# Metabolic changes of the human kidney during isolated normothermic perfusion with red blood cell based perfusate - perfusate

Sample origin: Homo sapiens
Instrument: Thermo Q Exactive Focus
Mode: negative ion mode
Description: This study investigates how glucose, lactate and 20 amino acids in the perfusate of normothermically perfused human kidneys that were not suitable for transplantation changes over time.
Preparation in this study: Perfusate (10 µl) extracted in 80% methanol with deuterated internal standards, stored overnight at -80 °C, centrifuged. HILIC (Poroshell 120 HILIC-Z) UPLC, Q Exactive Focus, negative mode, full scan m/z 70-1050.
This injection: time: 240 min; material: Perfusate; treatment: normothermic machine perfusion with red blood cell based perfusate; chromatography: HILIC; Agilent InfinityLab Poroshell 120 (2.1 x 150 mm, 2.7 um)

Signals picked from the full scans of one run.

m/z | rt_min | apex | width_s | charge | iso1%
78.958 | 14.62 | 2.2e5 | 13 | - | -
103.003 | 14.62 | 5.8e4 | 74 | - | -
85.029 | 14.62 | 5.6e4 | 18 | - | -
119.071 | 14.62 | 4.2e4 | 2 | - | -
156.893 | 14.62 | 3.4e4 | 11 | - | -
76.970 | 14.65 | 6.1e4 | 4 | - | -
175.018 | 14.65 | 2.0e5 | 3 | - | -
136.991 | 14.65 | 5.5e4 | 67 | - | -
174.899 | 14.65 | 5.4e4 | 10 | - | -
159.077 | 14.66 | 3.2e4 | 5 | - | -
174.908 | 14.66 | 3.2e4 | 3 | - | -
175.005 | 14.67 | 3.4e4 | 9 | - | -
174.906 | 14.68 | 4.2e4 | 15 | - | -
88.040 | 14.69 | 8.7e4 | 17 | - | -
154.966 | 14.70 | 3.1e4 | 22 | - | -
125.900 | 14.71 | 3.8e4 | 8 | - | -
445.034 | 14.71 | 3.9e4 | 25 | - | -
175.020 | 14.72 | 1.9e5 | 4 | - | -
119.070 | 14.72 | 4.6e4 | 3 | - | -
174.895 | 14.73 | 2.0e5 | 8 | - | -
174.892 | 14.76 | 1.6e5 | 4 | - | -
96.977 | 14.76 | 7.5e4 | 15 | - | -
175.005 | 14.80 | 3.7e4 | 6 | - | -
78.958 | 14.81 | 2.1e5 | 14 | - | -
78.958 | 14.83 | 2.2e5 | 8 | - | -
76.970 | 14.84 | 6.3e4 | 15 | - | -
125.900 | 14.85 | 4.0e4 | 11 | - | -
88.988 | 14.86 | 1.6e5 | 222 | - | -
78.958 | 14.86 | 1.2e5 | 2 | - | -
174.908 | 14.88 | 4.1e4 | 6 | - | -
96.977 | 14.90 | 7.2e4 | 4 | - | -
78.958 | 14.91 | 2.0e5 | 6 | - | -
78.958 | 14.92 | 1.1e5 | 2 | - | -
125.900 | 14.93 | 3.4e4 | 3 | - | -
174.893 | 14.95 | 1.7e5 | 4 | - | -
76.970 | 14.95 | 5.6e4 | 1 | - | -
76.970 | 14.99 | 5.9e4 | 6 | - | -
78.958 | 15.00 | 2.0e5 | 5 | - | -
92.034 | 15.00 | 2.1e5 | 151 | - | -
174.907 | 15.00 | 3.3e4 | 14 | - | -
125.900 | 15.04 | 4.2e4 | 8 | - | -
78.958 | 15.05 | 2.1e5 | 10 | - | -
174.897 | 15.07 | 7.3e4 | 1 | - | -
136.991 | 15.10 | 6.2e4 | 9 | - | -
175.006 | 15.10 | 4.0e4 | 9 | - | -
123.022 | 15.11 | 8.7e4 | 353 | - | -
118.999 | 15.11 | 4.7e4 | 8 | - | -
85.029 | 15.11 | 4.6e4 | 18 | - | -
76.970 | 15.12 | 5.5e4 | 3 | - | -
124.040 | 15.17 | 6.6e4 | 304 | - | -
96.977 | 15.19 | 7.1e4 | 18 | - | -
156.894 | 15.20 | 3.1e4 | 51 | - | -
78.958 | 15.23 | 1.9e5 | 15 | - | -
76.970 | 15.23 | 6.5e4 | 7 | - | -
130.060 | 15.24 | 2.9e4 | 14 | - | -
125.900 | 15.25 | 4.4e4 | 10 | - | -
174.907 | 15.28 | 3.7e4 | 31 | - | -
145.050 | 15.28 | 3.4e4 | 14 | - | -
78.958 | 15.28 | 1.8e5 | 10 | - | -
119.070 | 15.31 | 5.6e4 | 14 | - | -
174.893 | 15.31 | 1.7e5 | 2 | - | -
76.970 | 15.32 | 5.7e4 | 2 | - | -
125.900 | 15.32 | 4.5e4 | 4 | - | -
76.970 | 15.34 | 5.9e4 | 4 | - | -
136.991 | 15.34 | 5.8e4 | 13 | - | -
175.019 | 15.34 | 1.6e5 | 5 | - | -
175.004 | 15.35 | 3.0e4 | 6 | - | -
174.899 | 15.37 | 4.8e4 | 4 | - | -
174.893 | 15.40 | 1.7e5 | 4 | - | -
78.959 | 15.40 | 1.2e5 | 3 | - | -
78.958 | 15.41 | 1.8e5 | 5 | - | -
88.040 | 15.41 | 1.2e5 | 121 | - | -
125.900 | 15.43 | 4.5e4 | 8 | - | -
98.967 | 15.44 | 4.5e4 | 85 | - | -
84.009 | 15.44 | 4.1e4 | 11 | - | -
76.970 | 15.45 | 6.9e4 | 2 | - | -
125.900 | 15.45 | 4.0e4 | 6 | - | -
78.958 | 15.46 | 1.9e5 | 5 | - | -
136.991 | 15.46 | 5.0e4 | 3 | - | -
83.033 | 15.46 | 3.2e4 | 61 | - | -
196.903 | 15.47 | 3.3e4 | 15 | - | -
129.019 | 15.51 | 2.7e5 | 265 | - | -
85.029 | 15.52 | 5.2e4 | 31 | - | -
175.020 | 15.53 | 1.7e5 | 7 | - | -
174.893 | 15.53 | 1.3e5 | 4 | - | -
175.017 | 15.54 | 1.8e5 | 10 | - | -
78.958 | 15.54 | 1.7e5 | 8 | - | -
119.069 | 15.54 | 5.3e4 | 25 | - | -
125.900 | 15.56 | 3.2e4 | 3 | - | -
140.986 | 15.60 | 7.9e4 | 51 | - | -
78.958 | 15.62 | 1.9e5 | 9 | - | -
116.071 | 15.64 | 5.5e4 | 203 | - | -
196.903 | 15.64 | 3.1e4 | 5 | - | -
76.970 | 15.65 | 6.5e4 | 6 | - | -
174.908 | 15.71 | 3.0e4 | 4 | - | -
115.007 | 15.72 | 2.0e5 | 5 | - | -
118.999 | 15.73 | 4.3e4 | 6 | - | -
174.893 | 15.74 | 1.6e5 | 6 | - | -
78.958 | 15.75 | 1.8e5 | 14 | - | -
90.028 | 15.77 | 5.4e4 | 228 | - | -
174.899 | 15.77 | 5.0e4 | 18 | - | -
156.895 | 15.77 | 3.1e4 | 45 | - | -
125.900 | 15.77 | 4.4e4 | 13 | - | -
76.970 | 15.78 | 7.2e4 | 8 | - | -
140.986 | 15.80 | 7.7e4 | 21 | - | -
96.977 | 15.80 | 8.4e4 | 43 | - | -
193.911 | 15.80 | 3.8e4 | 32 | - | -
115.007 | 15.84 | 2.2e5 | 22 | - | -
111.000 | 15.85 | 6.0e4 | 82 | - | -
207.014 | 15.86 | 3.1e4 | 139 | - | -
143.071 | 15.88 | 7.8e4 | 401 | - | -
76.970 | 15.88 | 6.7e4 | 9 | - | -
174.893 | 15.89 | 1.5e5 | 5 | - | -
175.005 | 15.89 | 4.2e4 | 18 | - | -
118.999 | 15.89 | 4.7e4 | 8 | - | -
115.040 | 15.90 | 1.3e5 | 401 | 1 | 7
125.900 | 15.90 | 4.2e4 | 12 | - | -
95.980 | 15.91 | 1.5e5 | 186 | - | -
85.029 | 15.92 | 4.9e4 | 14 | - | -
196.903 | 15.92 | 3.8e4 | 20 | - | -
78.959 | 15.92 | 1.2e5 | 2 | - | -
78.958 | 15.94 | 1.7e5 | 7 | - | -
135.045 | 15.95 | 4.3e4 | 482 | - | -
174.893 | 15.95 | 1.4e5 | 1 | - | -
76.970 | 15.96 | 6.8e4 | 4 | - | -
119.000 | 15.97 | 5.3e4 | 10 | - | -
119.070 | 15.98 | 5.0e4 | 3 | - | -
78.958 | 15.98 | 1.7e5 | 3 | - | -
78.958 | 16.01 | 1.6e5 | 5 | - | -
85.029 | 16.01 | 5.2e4 | 200 | - | -
183.130 | 16.04 | 1.7e5 | 22 | - | -
140.120 | 16.04 | 6.2e4 | 19 | - | -
119.000 | 16.04 | 5.0e4 | 3 | - | -
174.899 | 16.04 | 3.9e4 | 4 | - | -
175.019 | 16.05 | 1.6e5 | 4 | - | -
185.140 | 16.06 | 8.8e4 | 20 | - | -
78.958 | 16.07 | 1.7e5 | 9 | - | -
175.017 | 16.07 | 1.5e5 | 1 | - | -
76.970 | 16.09 | 7.0e4 | 13 | - | -
272.882 | 16.09 | 3.1e4 | 1 | - | -
125.900 | 16.11 | 3.3e4 | 7 | - | -
118.999 | 16.12 | 5.1e4 | 8 | - | -
175.017 | 16.13 | 1.6e5 | 5 | - | -
119.069 | 16.13 | 5.0e4 | 7 | - | -
147.066 | 16.14 | 4.7e4 | 270 | - | -
78.958 | 16.17 | 1.6e5 | 7 | - | -
125.900 | 16.17 | 3.4e4 | 6 | - | -
140.986 | 16.18 | 8.3e4 | 11 | - | -
174.895 | 16.21 | 1.5e5 | 3 | - | -
119.000 | 16.21 | 4.8e4 | 6 | - | -
115.007 | 16.23 | 2.1e5 | 7 | - | -
78.958 | 16.24 | 1.5e5 | 7 | - | -
76.970 | 16.24 | 5.7e4 | 1 | - | -
96.977 | 16.24 | 9.2e4 | 21 | - | -
101.024 | 16.27 | 1.3e5 | 343 | - | -
76.970 | 16.27 | 5.8e4 | 2 | - | -
115.007 | 16.28 | 2.0e5 | 29 | - | -
174.893 | 16.29 | 1.4e5 | 5 | - | -
175.020 | 16.30 | 1.3e5 | 2 | - | -
119.001 | 16.30 | 4.9e4 | 6 | - | -
111.009 | 16.30 | 6.4e4 | 257 | - | -
174.907 | 16.30 | 3.2e4 | 7 | - | -
78.958 | 16.32 | 1.8e5 | 8 | - | -
175.018 | 16.32 | 1.7e5 | 3 | - | -
96.977 | 16.32 | 9.8e4 | 14 | - | -
76.970 | 16.33 | 6.1e4 | 8 | - | -
174.893 | 16.34 | 1.6e5 | 3 | - | -
175.020 | 16.35 | 1.4e5 | 2 | - | -
125.900 | 16.38 | 4.0e4 | 12 | - | -
175.006 | 16.38 | 3.2e4 | 9 | - | -
78.958 | 16.40 | 1.5e5 | 4 | - | -
174.893 | 16.40 | 1.4e5 | 3 | - | -
119.069 | 16.41 | 5.2e4 | 9 | - | -
113.024 | 16.42 | 3.2e4 | 42 | - | -
138.019 | 16.42 | 7.2e4 | 497 | - | -
76.970 | 16.42 | 6.1e4 | 4 | - | -
465.040 | 16.43 | 3.1e4 | 31 | - | -
78.958 | 16.44 | 1.4e5 | 7 | - | -
174.895 | 16.45 | 1.5e5 | 6 | - | -
118.999 | 16.45 | 4.8e4 | 5 | - | -
78.958 | 16.48 | 1.6e5 | 7 | - | -
125.900 | 16.48 | 3.6e4 | 7 | - | -
131.071 | 16.51 | 5.3e4 | 307 | - | -
174.894 | 16.52 | 1.5e5 | 10 | - | -
119.000 | 16.52 | 4.8e4 | 3 | - | -
119.001 | 16.55 | 5.0e4 | 3 | - | -
76.970 | 16.56 | 6.0e4 | 5 | - | -
175.005 | 16.56 | 2.9e4 | 14 | - | -
78.958 | 16.57 | 1.6e5 | 8 | - | -
175.018 | 16.57 | 1.5e5 | 7 | - | -
174.897 | 16.57 | 6.5e4 | 5 | - | -
119.070 | 16.57 | 5.0e4 | 7 | - | -
174.891 | 16.58 | 5.6e4 | 1 | - | -
174.907 | 16.58 | 3.1e4 | 18 | - | -
78.959 | 16.60 | 1.5e5 | 4 | - | -
125.900 | 16.60 | 4.1e4 | 8 | - | -
140.986 | 16.63 | 9.7e4 | 46 | - | -
119.000 | 16.63 | 5.0e4 | 4 | - | -
96.970 | 16.64 | 2.6e5 | 392 | - | -
78.959 | 16.65 | 1.1e5 | 3 | - | -
119.000 | 16.66 | 5.2e4 | 2 | - | -
120.035 | 16.67 | 1.6e5 | 405 | - | -
125.900 | 16.68 | 3.7e4 | 13 | - | -
174.894 | 16.71 | 1.4e5 | 1 | - | -
159.102 | 16.73 | 7.6e4 | 395 | - | -
174.893 | 16.73 | 1.3e5 | 3 | - | -
118.999 | 16.73 | 4.4e4 | 5 | - | -
76.970 | 16.74 | 6.6e4 | 7 | - | -
119.070 | 16.74 | 5.6e4 | 7 | - | -
175.018 | 16.75 | 1.5e5 | 8 | - | -
78.958 | 16.76 | 1.6e5 | 9 | - | -
358.906 | 16.76 | 4.5e4 | 242 | - | -
236.971 | 16.77 | 3.4e4 | 12 | - | -
228.009 | 16.77 | 3.6e4 | 16 | - | -
115.007 | 16.78 | 2.0e5 | 14 | - | -
119.070 | 16.78 | 5.0e4 | 6 | - | -
92.034 | 16.80 | 2.5e5 | 100 | - | -
175.019 | 16.80 | 1.5e5 | 9 | - | -
95.980 | 16.82 | 1.5e5 | 50 | - | -
175.016 | 16.82 | 7.1e4 | 3 | - | -
117.056 | 16.83 | 4.3e4 | 231 | - | -
78.959 | 16.85 | 1.5e5 | 9 | - | -
125.900 | 16.85 | 3.3e4 | 4 | - | -
119.070 | 16.88 | 5.1e4 | 8 | - | -
76.970 | 16.89 | 6.1e4 | 5 | - | -
118.999 | 16.89 | 4.6e4 | 2 | - | -
175.016 | 16.90 | 9.7e4 | 3 | - | -
125.900 | 16.91 | 3.6e4 | 13 | - | -
78.958 | 16.92 | 1.6e5 | 4 | - | -
174.895 | 16.92 | 1.5e5 | 12 | - | -
119.001 | 16.92 | 5.4e4 | 12 | - | -
92.034 | 16.99 | 2.4e5 | 11 | - | -
174.892 | 17.00 | 9.9e4 | 2 | - | -
119.069 | 17.01 | 5.5e4 | 11 | - | -
115.007 | 17.02 | 1.9e5 | 3 | - | -
78.958 | 17.02 | 1.6e5 | 3 | - | -
175.020 | 17.05 | 8.5e4 | 3 | - | -
119.071 | 17.05 | 3.1e4 | 3 | - | -
140.986 | 17.06 | 8.2e4 | 8 | - | -
118.999 | 17.06 | 5.1e4 | 7 | - | -
174.894 | 17.06 | 1.4e5 | 5 | - | -
228.004 | 17.06 | 1.1e5 | 280 | - | -
360.958 | 17.07 | 7.6e4 | 237 | - | -
115.007 | 17.08 | 2.0e5 | 7 | - | -
78.958 | 17.09 | 1.2e5 | 2 | - | -
434.833 | 17.10 | 3.8e4 | 94 | - | -
125.900 | 17.10 | 3.1e4 | 3 | - | -
95.980 | 17.11 | 1.5e5 | 9 | - | -
174.896 | 17.12 | 1.3e5 | 3 | - | -
157.087 | 17.12 | 9.2e4 | 432 | - | -
140.986 | 17.12 | 9.3e4 | 45 | - | -
175.005 | 17.12 | 3.7e4 | 32 | - | -
174.893 | 17.15 | 1.3e5 | 2 | - | -
174.907 | 17.15 | 3.0e4 | 20 | - | -
115.007 | 17.16 | 2.1e5 | 18 | - | -
80.975 | 17.17 | 9.7e4 | 24 | - | -
119.070 | 17.20 | 5.7e4 | 5 | - | -
175.019 | 17.20 | 1.5e5 | 6 | - | -
125.900 | 17.20 | 3.0e4 | 9 | - | -
176.064 | 17.23 | 3.1e4 | 35 | - | -
119.071 | 17.24 | 4.0e4 | 6 | - | -
228.009 | 17.24 | 3.4e4 | 13 | - | -
175.015 | 17.25 | 7.5e4 | 3 | - | -
76.970 | 17.25 | 7.2e4 | 21 | - | -
78.958 | 17.26 | 1.4e5 | 1 | - | -
125.900 | 17.26 | 3.1e4 | 5 | - | -
150.002 | 17.26 | 2.9e4 | 61 | - | -
105.019 | 17.26 | 1.4e5 | 231 | - | -
119.000 | 17.27 | 5.3e4 | 8 | - | -
74.033 | 17.27 | 4.0e4 | 446 | - | -
175.016 | 17.28 | 1.0e5 | 3 | - | -
78.958 | 17.33 | 1.4e5 | 1 | - | -
76.970 | 17.34 | 6.2e4 | 5 | - | -
119.069 | 17.37 | 5.4e4 | 5 | - | -
78.958 | 17.37 | 1.4e5 | 8 | - | -
175.018 | 17.38 | 1.4e5 | 5 | - | -
174.897 | 17.38 | 8.9e4 | 1 | - | -
125.900 | 17.38 | 3.3e4 | 5 | - | -
119.000 | 17.40 | 5.2e4 | 5 | - | -
174.894 | 17.41 | 1.4e5 | 8 | - | -
119.071 | 17.41 | 3.1e4 | 2 | - | -
80.975 | 17.43 | 9.4e4 | 118 | - | -
78.958 | 17.46 | 1.4e5 | 5 | - | -
119.070 | 17.46 | 4.7e4 | 3 | - | -
92.034 | 17.49 | 2.5e5 | 32 | - | -
76.970 | 17.50 | 6.8e4 | 15 | - | -
130.060 | 17.51 | 2.9e4 | 4 | - | -
115.007 | 17.51 | 1.9e5 | 4 | - | -
78.959 | 17.51 | 1.2e5 | 3 | - | -
125.900 | 17.51 | 3.8e4 | 3 | - | -
187.097 | 17.51 | 3.1e4 | 177 | - | -
174.895 | 17.53 | 1.4e5 | 5 | - | -
119.000 | 17.53 | 5.2e4 | 5 | - | -
207.138 | 17.54 | 3.3e4 | 12 | - | -
136.991 | 17.54 | 6.9e4 | 139 | - | -
103.003 | 17.54 | 5.4e4 | 184 | - | -
162.982 | 17.57 | 7.8e4 | 602 | - | -
125.900 | 17.58 | 3.9e4 | 4 | - | -
175.018 | 17.60 | 1.4e5 | 5 | - | -
174.892 | 17.61 | 1.0e5 | 3 | - | -
119.069 | 17.61 | 5.3e4 | 5 | - | -
174.899 | 17.62 | 4.3e4 | 11 | - | -
125.900 | 17.62 | 3.0e4 | 3 | - | -
125.900 | 17.65 | 3.1e4 | 4 | - | -
78.958 | 17.67 | 1.5e5 | 9 | - | -
78.959 | 17.67 | 1.4e5 | 3 | - | -
175.020 | 17.68 | 1.1e5 | 4 | - | -
76.970 | 17.68 | 5.9e4 | 2 | - | -
119.070 | 17.68 | 4.4e4 | 4 | - | -
175.006 | 17.69 | 2.9e4 | 5 | - | -
119.000 | 17.69 | 5.2e4 | 7 | - | -
76.970 | 17.70 | 7.8e4 | 3 | - | -
125.900 | 17.72 | 3.5e4 | 8 | - | -
122.033 | 17.72 | 3.2e4 | 169 | - | -
174.899 | 17.74 | 4.0e4 | 6 | - | -
256.871 | 17.78 | 6.1e4 | 338 | - | -
159.077 | 17.79 | 2.9e4 | 6 | - | -
125.900 | 17.80 | 3.4e4 | 5 | - | -
78.958 | 17.83 | 1.5e5 | 11 | - | -
174.894 | 17.83 | 1.4e5 | 6 | - | -
119.000 | 17.83 | 5.2e4 | 3 | - | -
92.034 | 17.86 | 2.5e5 | 115 | - | -
175.020 | 17.89 | 1.2e5 | 6 | - | -
76.970 | 17.89 | 8.0e4 | 12 | - | -
234.975 | 17.89 | 7.8e4 | 362 | - | -
349.098 | 17.91 | 8.1e4 | 246 | 1 | 20
125.900 | 17.91 | 2.9e4 | 6 | - | -
136.991 | 17.92 | 6.6e4 | 12 | - | -
78.958 | 17.94 | 1.4e5 | 8 | - | -
140.986 | 17.97 | 9.2e4 | 11 | - | -
125.900 | 17.97 | 3.1e4 | 5 | - | -
78.958 | 18.00 | 1.4e5 | 9 | - | -
119.070 | 18.01 | 4.1e4 | 6 | - | -
78.958 | 18.03 | 1.3e5 | 11 | - | -
174.893 | 18.03 | 1.2e5 | 3 | - | -
78.959 | 18.05 | 1.3e5 | 7 | - | -
175.018 | 18.05 | 1.3e5 | 4 | - | -
76.970 | 18.05 | 6.9e4 | 2 | - | -
118.999 | 18.07 | 4.9e4 | 9 | - | -
174.893 | 18.09 | 1.1e5 | 1 | - | -
305.875 | 18.10 | 3.4e4 | 3 | - | -
175.020 | 18.11 | 1.1e5 | 5 | - | -
119.070 | 18.11 | 4.8e4 | 5 | - | -
119.069 | 18.12 | 5.2e4 | 3 | - | -
125.900 | 18.12 | 3.7e4 | 8 | - | -
228.009 | 18.12 | 3.4e4 | 12 | - | -
174.894 | 18.17 | 1.2e5 | 7 | - | -
374.865 | 18.17 | 3.6e4 | 56 | - | -
78.958 | 18.18 | 1.3e5 | 4 | - | -
161.072 | 18.20 | 3.3e4 | 312 | - | -
119.000 | 18.21 | 5.3e4 | 6 | - | -
78.958 | 18.22 | 1.3e5 | 4 | - | -
125.900 | 18.22 | 3.0e4 | 7 | - | -
119.069 | 18.23 | 5.2e4 | 3 | - | -
175.020 | 18.24 | 1.1e5 | 4 | - | -
174.895 | 18.25 | 1.2e5 | 20 | - | -
125.900 | 18.28 | 3.6e4 | 8 | - | -
130.060 | 18.28 | 3.1e4 | 11 | - | -
175.017 | 18.28 | 1.2e5 | 4 | - | -
174.893 | 18.29 | 1.0e5 | 2 | - | -
148.973 | 18.32 | 4.1e4 | 163 | - | -
276.887 | 18.33 | 5.0e4 | 59 | - | -
151.061 | 18.37 | 4.8e4 | 188 | - | -
175.019 | 18.38 | 9.9e4 | 2 | - | -
452.843 | 18.38 | 3.1e4 | 61 | - | -
180.900 | 18.39 | 8.7e4 | 305 | 1 | 12
202.035 | 18.40 | 3.8e4 | 207 | - | -
157.005 | 18.42 | 1.2e5 | 440 | - | -
173.072 | 18.43 | 6.2e4 | 359 | - | -
78.958 | 18.43 | 1.2e5 | 4 | - | -
125.900 | 18.44 | 3.3e4 | 9 | - | -
168.988 | 18.44 | 2.8e4 | 19 | - | -
151.040 | 18.46 | 3.8e4 | 470 | - | -
122.025 | 18.46 | 3.7e4 | 151 | - | -
130.060 | 18.47 | 2.9e4 | 7 | - | -
136.991 | 18.47 | 7.0e4 | 186 | - | -
118.999 | 18.47 | 5.1e4 | 11 | - | -
140.986 | 18.48 | 9.5e4 | 28 | - | -
229.001 | 18.49 | 8.2e4 | 277 | - | -
276.879 | 18.50 | 8.0e4 | 337 | - | -
348.103 | 18.53 | 1.3e5 | 448 | - | -
76.970 | 18.54 | 8.0e4 | 27 | - | -
125.900 | 18.55 | 3.4e4 | 10 | - | -
175.020 | 18.56 | 8.6e4 | 5 | - | -
79.956 | 18.57 | 3.0e4 | 8 | - | -
420.925 | 18.59 | 3.2e4 | 54 | - | -
335.848 | 18.60 | 3.5e4 | 48 | - | -
111.000 | 18.62 | 6.0e4 | 295 | - | -
114.936 | 18.62 | 4.0e4 | 83 | - | -
78.959 | 18.62 | 6.4e4 | 10 | - | -
353.859 | 18.62 | 5.1e4 | 48 | - | -
306.926 | 18.62 | 4.0e4 | 46 | - | -
245.015 | 18.63 | 1.1e5 | 309 | - | -
76.970 | 18.63 | 7.5e4 | 6 | - | -
96.977 | 18.64 | 1.0e5 | 128 | - | -
412.826 | 18.64 | 3.9e4 | 40 | 1 | 25
334.848 | 18.64 | 2.0e5 | 65 | - | -
324.937 | 18.64 | 6.8e4 | 75 | - | -
105.019 | 18.67 | 1.3e5 | 54 | - | -
384.903 | 18.67 | 3.3e4 | 52 | - | -
